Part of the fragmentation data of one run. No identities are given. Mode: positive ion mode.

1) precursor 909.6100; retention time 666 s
strong (>30%): 466.2234 909.6002
medium (5-30%): 271.1212 466.2103 467.2495 531.6504 641.3531 671.9589 693.4290 717.3887 730.9196 769.0151 784.5335 826.2068 843.5737 849.2207 864.4376 880.0562

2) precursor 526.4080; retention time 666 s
strong (>30%): 89.0575 133.0914 177.1164 263.2019 318.2666 327.2206 474.7177 496.3269 504.3144 526.4021
medium (5-30%): 91.0824 99.0805 133.0818 284.1787 315.2040 364.2366 371.7926 404.2037

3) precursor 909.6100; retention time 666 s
strong (>30%): 295.1899 381.1414 385.1850 429.3026 466.2160 584.5948 618.4562 640.8500 721.4849 767.3985 786.9769 813.6651 869.0076 869.4583 882.8308 892.5566 898.0726 902.0270

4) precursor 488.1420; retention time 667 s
strong (>30%): 444.2115 444.2293
medium (5-30%): 169.1168 211.1023 257.2780 312.1572 343.2405 358.2195 369.1779 374.3079 413.9314 447.2681 448.1514 462.2316 473.2572
weak (<5%): 214.1020 229.0458 471.3365

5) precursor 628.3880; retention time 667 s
strong (>30%): 172.1089 191.1418 195.9595 206.9533 236.1537 272.1401 349.2819 387.2391 401.1418 408.3394 475.3477 502.8170 557.3409 561.3061 571.3125 583.2403 589.3308 610.3463

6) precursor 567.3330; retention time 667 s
strong (>30%): 221.0779 225.8035 238.9128 278.2475 373.1839 435.2743 457.3078 464.7455 489.3010 495.2906 497.3324 516.4120 521.3294 525.2863 526.2070 527.3450 531.2012 554.3517

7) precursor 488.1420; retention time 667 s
strong (>30%): 444.2067 444.2266 466.0700
medium (5-30%): 101.0671 191.0975 217.1363 241.1615 252.1069 254.1150 254.1919 386.8111 388.1822 429.3520 435.7834 445.2186 445.2397 462.2328 480.9975

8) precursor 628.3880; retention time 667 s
strong (>30%): 199.1052 301.0726 368.2258 374.7172 410.9570 438.2223 438.2736 439.3619 446.1888 485.1942 488.1987 501.1632 543.0989 546.2863 548.3638 555.2829 569.3797 593.3794

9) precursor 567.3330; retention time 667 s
strong (>30%): 101.0614 192.1516 234.1600 271.2367 295.1699 357.2603 373.1818 378.2242 380.3521 428.2297 438.1922 442.3429 443.8140 449.2817 461.9327 466.1491 509.1532 531.1918

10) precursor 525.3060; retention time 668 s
strong (>30%): 133.0860 133.0916 145.0989 165.0550 177.1233 190.1254 191.1359 201.1049 213.0926 221.1394 226.9673 251.0132 292.2146 327.1971 327.2096 385.2033 504.3147 510.2801

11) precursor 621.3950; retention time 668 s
strong (>30%): 621.4017
medium (5-30%): 60.0589 310.0061 355.1806 363.0970 426.7377 434.2496 451.6545 470.7812 476.4943 477.2457 503.8922 516.2584 531.4628 549.1858 585.8707 599.3696 603.4046

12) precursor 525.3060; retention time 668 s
strong (>30%): 89.0595 133.0891 133.0993 151.1061 281.2367 318.2604 334.2580 354.3087 363.1124 387.1847 402.1271 440.2204 456.3544 483.2105 484.2972 496.3102 496.8301 509.3741

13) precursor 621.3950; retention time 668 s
strong (>30%): 107.0484 121.0993 135.0817 158.8988 167.1496 178.0961 277.1792 285.0144 367.1758 385.1514 444.6922 468.3783 540.2596 567.2970 570.3433 571.3331 605.3893 610.5114

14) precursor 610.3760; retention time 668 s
strong (>30%): 101.0961 112.1169 117.0971 174.9837 327.2322 339.2196 355.0735 383.3012 388.3357 395.2556 430.2673 455.3465 468.0819 496.3397 511.3078 516.2393 569.2334 602.4426

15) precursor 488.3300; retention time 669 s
strong (>30%): 287.1130 365.1463 406.2103 429.3136 444.2128 444.2305 445.2176 447.2946 471.3200 471.3502
medium (5-30%): 261.1794 332.1259 365.1931 371.2688 372.0051 422.2364 443.2905 459.1581

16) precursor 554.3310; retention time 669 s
strong (>30%): 137.1006 161.0219 167.0712 329.2203 385.1848 426.2405 455.2138 473.3143 513.0865 518.3380
medium (5-30%): 109.1002 235.8522 266.1835 344.1061 394.3663 495.3696 496.5949 537.3757

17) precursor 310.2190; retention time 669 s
strong (>30%): 71.0836 91.0538 97.0279 142.0523 142.0573 149.1377 151.0951 187.1102 202.1326 223.0657 234.0947 235.1347 252.1768 252.9492 266.9954 268.9978 270.2733 300.7180

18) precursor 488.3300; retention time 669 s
strong (>30%): 149.0269 197.1011 219.1348 236.0753 265.1865 279.1375 287.1380 348.3148 422.2382 444.2048 444.2309 448.1548 449.1769 450.3139 460.3591 467.2897 470.3267 471.3477

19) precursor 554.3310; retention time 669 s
strong (>30%): 113.1167 189.1017 196.1662 235.2451 307.1570 356.2021 370.1425 385.1822 386.1878 400.3801 406.3602 410.2572 456.3500 472.2137 498.3520 499.2378 504.1798 518.3404

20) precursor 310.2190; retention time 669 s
strong (>30%): 270.2807
medium (5-30%): 99.0427 103.0276 109.0705 109.1011 129.0740 163.1172 165.0976 180.0426 184.1144 193.1196 223.0195 252.9414 253.1120 254.1514 269.0034 292.2032 308.2474

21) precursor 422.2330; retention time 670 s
strong (>30%): 324.2927
medium (5-30%): 81.0775 82.0295 211.1469 240.2751 243.2912 254.2448 258.8130 268.1248 291.3434 299.1653 306.2511 322.2184 325.3017 363.1779 377.2413 381.2387 422.2311

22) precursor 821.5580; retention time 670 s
strong (>30%): 821.5574
weak (<5%): 114.0712 133.0855 266.1231 287.1786 373.2330 516.9888 521.8035 603.3627 616.3821 679.3976 697.1516 730.0831 736.0205 754.4140 770.2590 775.2538 780.2335

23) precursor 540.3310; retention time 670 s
strong (>30%): 108.0694 192.1420 496.8345 540.3300
medium (5-30%): 133.0812 163.1449 215.0708 221.1100 239.1491 266.1540 296.2666 297.1329 319.2349 337.1651 467.8056 477.3500 500.2585 503.8119

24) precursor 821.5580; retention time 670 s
strong (>30%): 821.5588
weak (<5%): 133.0798 387.1869 428.0212 549.4725 581.2921 586.3467 592.2372 612.6674 617.0550 622.9969 663.3288 699.9615 720.3053 734.3536 735.4837 754.3998 786.2153

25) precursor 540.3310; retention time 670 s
strong (>30%): 167.0130 212.0870 249.1090 285.1255 285.9745 321.2303 324.2451 389.7269 398.2926 402.2003 422.2596 433.2809 441.7987 467.8138 492.3354 496.8479 499.3887 511.8667

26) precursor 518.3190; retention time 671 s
strong (>30%): 127.0738 133.1105 246.9514 247.0914 263.1723 280.9923 334.2391 350.3804 383.2101 385.1697 392.0800 395.1383 397.1461 419.0417 432.2997 461.3244 466.2323 500.3748

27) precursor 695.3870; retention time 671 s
strong (>30%): 695.3972
weak (<5%): 164.7954 166.0585 264.9091 345.1953 422.8916 437.3855 508.3670 529.1751 580.8634 589.2670 637.2778 650.0310 659.3468 666.2659 676.5087 678.3367 679.5301

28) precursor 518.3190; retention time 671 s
strong (>30%): 171.1077 232.0776 292.2159 308.2515 351.2364 351.2808 379.2513 395.1336 397.1324 400.2768 430.7132 431.2898 455.0372 461.1424 509.5653
medium (5-30%): 112.1113 200.1016 434.9363

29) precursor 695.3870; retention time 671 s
strong (>30%): 695.3793
medium (5-30%): 137.1030 253.1674 305.1927 361.2333 398.2450 423.1677 435.2794 442.2650 508.3422 574.2403 574.7833 596.3416 616.4055 624.6985 651.1205 663.5266 673.3040

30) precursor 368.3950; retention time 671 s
strong (>30%): 113.0557 130.0514 147.1157 148.1140 173.0263 173.1096 179.0696 183.1209 198.0905 199.0898 213.2004 215.1503 221.1161 226.8789 269.0403 291.1760 318.1496 329.2654

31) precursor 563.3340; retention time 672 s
strong (>30%): 89.0613 163.0741 177.0964 283.2422 370.1921 402.1583 408.3891 422.7676 441.7945 443.0527 475.7159 506.9231 517.3054 519.3636 521.8948 522.3040 545.4090 546.4191

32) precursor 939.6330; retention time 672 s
strong (>30%): 939.6265
medium (5-30%): 553.0281
weak (<5%): 421.2357 590.3848 601.1304 642.4914 643.4636 666.7764 707.8556 803.0891 835.8098 852.2344 855.4348 882.4568 894.2538 897.4928 899.3408 911.0827

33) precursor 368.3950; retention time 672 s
strong (>30%): 72.0486 101.0649 109.0286 136.0558 142.0797 185.0358 185.0811 189.0351 226.8726 227.0918 298.1665 308.1888 311.2041 329.2758 340.2595 350.1928 350.2818 351.2102

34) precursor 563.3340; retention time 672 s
strong (>30%): 385.1648 441.8142 481.3664
medium (5-30%): 167.1080 210.1434 254.1378 259.1479 264.9059 279.1167 364.9898 371.2455 373.1148 455.4624 488.3741 489.8236 500.2064 507.8030 535.4062

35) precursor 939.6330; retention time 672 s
strong (>30%): 939.6342
medium (5-30%): 790.3773 880.9548
weak (<5%): 140.0634 231.1437 387.7937 394.2489 398.7278 451.2520 587.2300 592.6904 657.9697 715.4488 749.8607 823.3146 900.6877 922.9411 931.2599

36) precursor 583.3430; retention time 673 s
strong (>30%): 70.0727 89.0566 89.0616 128.1082 131.0634 179.0641 195.0068 253.8261 262.1573 292.1362 301.0742 363.7954 385.1870 386.0409 417.2932 426.2415 426.8856 468.2662

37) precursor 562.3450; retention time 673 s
strong (>30%): 97.0684 125.1018 234.1856 281.1279 355.3617 385.1706 394.2157 439.8060 480.2397 489.2806 504.8257 524.6758 539.8461
medium (5-30%): 117.0958 439.8247 509.3163 516.2333 545.4837

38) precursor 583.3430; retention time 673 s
strong (>30%): 583.3444
medium (5-30%): 131.0672 346.2867 350.2580 351.1988 404.7966 452.3646 482.3594 503.9655 508.7059 511.2316 526.2260 542.3499 543.3220 547.3640 553.3359 565.3100 576.1037

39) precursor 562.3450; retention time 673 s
strong (>30%): 143.0029 205.0860 209.1274 209.1851 221.1163 245.1718 261.2542 332.2602 342.8527 385.1766 405.6939 431.3222 436.4494 478.4425 484.1772 500.1194 505.2689 562.3395

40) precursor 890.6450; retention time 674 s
strong (>30%): 101.0624 890.6319
medium (5-30%): 159.0954 159.1064 176.1451 275.1888 275.1998 276.2062 559.8651 578.2183 626.3131 635.1239 676.1954 717.0769 721.4124 721.9780 803.5450 883.0617

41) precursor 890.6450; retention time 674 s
strong (>30%): 101.0610 890.6458
medium (5-30%): 117.0902 117.0951 117.1060 118.1020 154.1655 157.1281 159.1085 177.1416 217.1397 217.1516 233.1723 275.1852 749.5623 751.9196 873.4317 873.6089

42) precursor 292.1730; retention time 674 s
strong (>30%): 151.1137 169.9825 175.0911 192.1721 196.1696 211.0642 219.0946 220.1005 222.1252 223.1056 229.0577 233.0764 235.1240 248.1394 275.1522 275.1963 277.0543 277.1848

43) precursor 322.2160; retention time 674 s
strong (>30%): 156.0828 177.0873 199.1664 240.0828 251.0900 282.1135 282.2724 282.2842 304.2078 322.2176
medium (5-30%): 95.0827 117.0695 121.1042 133.1119 213.1338 276.1950 281.0471 281.2525

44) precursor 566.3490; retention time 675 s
strong (>30%): 103.0776 117.0549 135.0881 207.1001 229.0527 235.1994 374.1959 385.1896 386.2505 417.2424 423.2608 431.2490 441.8033 442.8035 447.2534 449.8372 476.7956 549.7985

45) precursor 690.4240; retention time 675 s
strong (>30%): 673.4003 690.4269
medium (5-30%): 103.0788 177.1164 181.1031 187.0873 214.1415 406.2331 418.9458 517.2964 533.1927 563.3717 622.3387 633.0612 651.1278 665.4155 674.6126 685.7458

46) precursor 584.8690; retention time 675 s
strong (>30%): 191.9036 217.0962 255.2364 385.1877 433.2605 445.3204 540.2728 554.5876 566.3985 584.8674
medium (5-30%): 89.0576 89.0631 258.2615 420.2264 486.0381 543.3416 544.2030 567.3282

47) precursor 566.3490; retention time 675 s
strong (>30%): 80.9505 199.1081 384.2018 386.1954 398.7574 417.2559 442.8080 489.9086 491.3389 509.3259 527.3024 532.3658 566.3441
medium (5-30%): 148.1175 205.1179 274.1804 279.2146 298.9003

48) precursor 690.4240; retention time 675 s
strong (>30%): 690.4279
medium (5-30%): 171.1308 334.1633 345.7508 393.4280 401.1475 406.9644 441.1998 468.3585 481.2954 492.3638 565.3402 566.2998 604.1755 630.1625 635.4451 650.3470 656.4274

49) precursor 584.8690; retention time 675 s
strong (>30%): 255.2283 255.2367
medium (5-30%): 117.0919 158.0897 170.1674 201.1544 217.1259 255.1234 267.1668 318.2166 347.7412 383.2099 409.2583 426.7504 500.6865 513.2173 516.2235 563.3514

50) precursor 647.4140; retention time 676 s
strong (>30%): 96.0932 117.0527 131.0967 198.0501 217.1382 233.1762 250.8769 259.1751 317.1416 341.2555 347.2031 378.2504 382.6870 449.1402 476.9917 520.5353 606.6331 636.3631

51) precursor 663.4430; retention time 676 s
strong (>30%): 663.4460
medium (5-30%): 89.0619 174.0325 191.1316 289.1909 324.2238 434.2771 453.2056 480.1552 491.3510 545.3057 549.6002 572.3011 594.4113 596.2407 615.3956 636.3752 646.3993

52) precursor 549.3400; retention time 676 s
strong (>30%): 159.1106 187.1272 235.1373 279.1867 325.0482 331.2087 364.2261 375.8687 415.2505 427.3499 432.2921 461.2696 487.4237 489.3834 503.0703 504.2397 509.3404 513.3040

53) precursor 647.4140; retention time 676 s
strong (>30%): 89.0646 165.0819 254.1960 275.2097 357.1505 437.4853 497.1130 526.5740 543.2546 549.2398 562.3370 590.2870 599.6602 613.9223 634.7501 639.0063
medium (5-30%): 188.0992 293.1722

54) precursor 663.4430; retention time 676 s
strong (>30%): 81.0750 154.1176 171.0806 215.1334 276.2161 338.0462 377.1534 382.2112 438.0476 479.8235 517.2150 519.2360 539.0091 601.2936 607.3408 614.4009 638.3975 640.9266

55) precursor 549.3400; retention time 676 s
strong (>30%): 549.3480
medium (5-30%): 126.9550 146.0914 155.0729 163.0681 181.1231 206.1541 210.1611 211.1332 213.1447 324.2027 385.1730 394.3675 397.3239 461.3147 509.2746 517.5859 530.5018

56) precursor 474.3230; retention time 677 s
strong (>30%): 112.0205 147.1196 156.1087 175.0831 175.1384 178.1284 239.1682 269.0509 315.1893 351.1176 362.1850 375.2589 392.3167 392.4084 416.2935 430.3364 441.6828 463.3042

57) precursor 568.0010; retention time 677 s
strong (>30%): 90.0636 101.0610 115.0771 205.1400 205.1984 268.1416 301.0885 301.2249 309.1988 357.8981 385.1817 402.1668 511.3295 528.6730
medium (5-30%): 123.0913 124.0127 351.3256 445.1951

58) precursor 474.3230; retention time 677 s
strong (>30%): 79.0617 89.0617 108.0852 167.1726 189.0962 319.1833 358.3261 380.3221 391.4064 392.3960 393.2225 397.2953 415.2979 429.3654 433.1088 433.1624 448.2790 457.3290

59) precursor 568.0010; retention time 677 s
strong (>30%): 365.4123 416.7924 434.3765 501.2537
medium (5-30%): 115.0734 133.0720 187.1203 342.3196 346.0652 353.9552 369.2570 432.1820 445.4226 461.2950 464.2725 496.8252 528.1626 551.4172

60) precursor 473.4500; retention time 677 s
strong (>30%): 378.3374 391.4040
medium (5-30%): 87.0454 235.1471 264.2279 275.1070 285.1856 358.2250 360.9247 373.2394 389.2964 410.2856 427.2838 428.2945 428.3408 440.2808 446.2434 473.4463

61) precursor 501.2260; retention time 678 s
strong (>30%): 379.1687
medium (5-30%): 87.0497 167.0618 188.0802 223.1449 281.1306 294.1675 295.1780 360.1628 372.0988 384.2927 402.2459 413.2509 429.1657 441.2996 443.2748 460.3116 468.8123

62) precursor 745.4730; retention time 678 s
strong (>30%): 745.4677
medium (5-30%): 238.1488 241.0077 519.2631 519.2871 615.9370 636.4821 692.1794 693.4172 718.7136
weak (<5%): 179.0329 220.0398 383.1161 384.1986 525.4044 571.3639 712.4328 727.6367

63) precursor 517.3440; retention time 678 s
strong (>30%): 136.0846 311.9151 395.1487 408.3665 436.2044 477.2390 477.8120
medium (5-30%): 107.0455 209.9501 293.0307 295.1739 351.8378 362.7198 368.1252 395.1303 422.2636 432.2515 473.1386

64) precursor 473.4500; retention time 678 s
strong (>30%): 59.0528 85.0646 97.0700 147.0062 174.1349 175.1393 191.1448 248.2114 248.9248 276.0721 314.1422 375.2618 391.4104 392.4097 393.1151 415.2152 437.2095 439.2370

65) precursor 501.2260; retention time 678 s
strong (>30%): 142.9385 379.1494 379.1681 385.1769 386.1885 480.1896
medium (5-30%): 150.0246 202.1206 241.0816 255.2330 285.2314 327.1237 354.1871 373.4600 381.2892 385.2567 460.3434 466.3734

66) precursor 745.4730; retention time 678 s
strong (>30%): 745.4696
medium (5-30%): 195.0081 672.3312
weak (<5%): 108.0861 141.0061 177.1157 230.1483 259.1913 289.9200 341.2112 430.2272 517.0866 552.5318 608.3312 613.3876 618.3262 649.3187 729.4077

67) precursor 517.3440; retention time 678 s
strong (>30%): 178.1270 303.2357 321.0361 332.2298 394.1401 395.1367 461.3003 463.6739 467.3016 467.4090 477.2933 493.8658 509.2990
medium (5-30%): 222.1375 249.1502 281.2127 332.1880 476.3139

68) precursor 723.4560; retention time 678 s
strong (>30%): 87.0465 113.1237 133.0933 223.1318 247.0576 317.2126 376.3282 400.1623 412.7592 445.3912 505.5585 631.3167 637.3688 638.3568 651.2335 681.3952 696.7034 718.1140

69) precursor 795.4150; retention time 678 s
strong (>30%): 795.4136
weak (<5%): 146.9997 198.1266 262.2131 375.1866 419.1900 419.7296 530.2598 541.1778 563.3788 605.5964 700.4552 713.2009 713.6622 730.0784 755.2745 777.4048 790.0798

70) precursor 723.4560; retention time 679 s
strong (>30%): 723.4629
weak (<5%): 217.1170 240.1965 299.7473 317.2124 321.1798 376.9801 385.0773 481.6600 505.2748 524.4552 568.9756 569.3685 604.4392 606.2401 683.4033 683.4236 701.3578

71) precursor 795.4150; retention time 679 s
strong (>30%): 795.4150
medium (5-30%): 491.7210 614.4167
weak (<5%): 236.1505 284.0861 385.1888 453.2218 540.4777 554.3657 560.0687 576.3410 605.2203 632.0968 672.3519 675.2202 675.4189 717.1924 768.5052

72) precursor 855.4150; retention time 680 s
strong (>30%): 855.4182
weak (<5%): 133.0872 221.1348 285.2389 333.2518 553.6808 582.2497 648.9838 675.2159 680.4580 682.6534 695.9343 717.4445 730.0213 762.5081 809.1241 819.9748 824.8568

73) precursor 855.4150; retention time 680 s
strong (>30%): 855.4124
medium (5-30%): 592.1420
weak (<5%): 311.2421 321.2189 392.1798 476.8060 514.2199 517.6580 549.1106 570.1003 664.4378 689.3360 720.1296 771.7656 774.3559 795.2262 806.6639 820.3074

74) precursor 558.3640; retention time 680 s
strong (>30%): 102.0721 124.1168 153.0772 175.1425 201.1710 301.1956 357.0949 370.1968 388.3475 394.2298 398.2436 474.1133 501.2556 521.3423 523.2688 533.9916 540.2259 546.5580

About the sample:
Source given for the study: cover crops
Preparation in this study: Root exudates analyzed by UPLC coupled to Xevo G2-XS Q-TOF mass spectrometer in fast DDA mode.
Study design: Root exudates of about 19 cover crop species were profiled by untapped LC-MS/MS in data-dependent acquisition mode. Each species has about three replicates, alongside pooled QC and blank samples. The design supports comparing exudate profiles between species.
Material: root exudate
Project: CoverCrop RootExudates LCMS/MS DDA
Keywords: cover crops
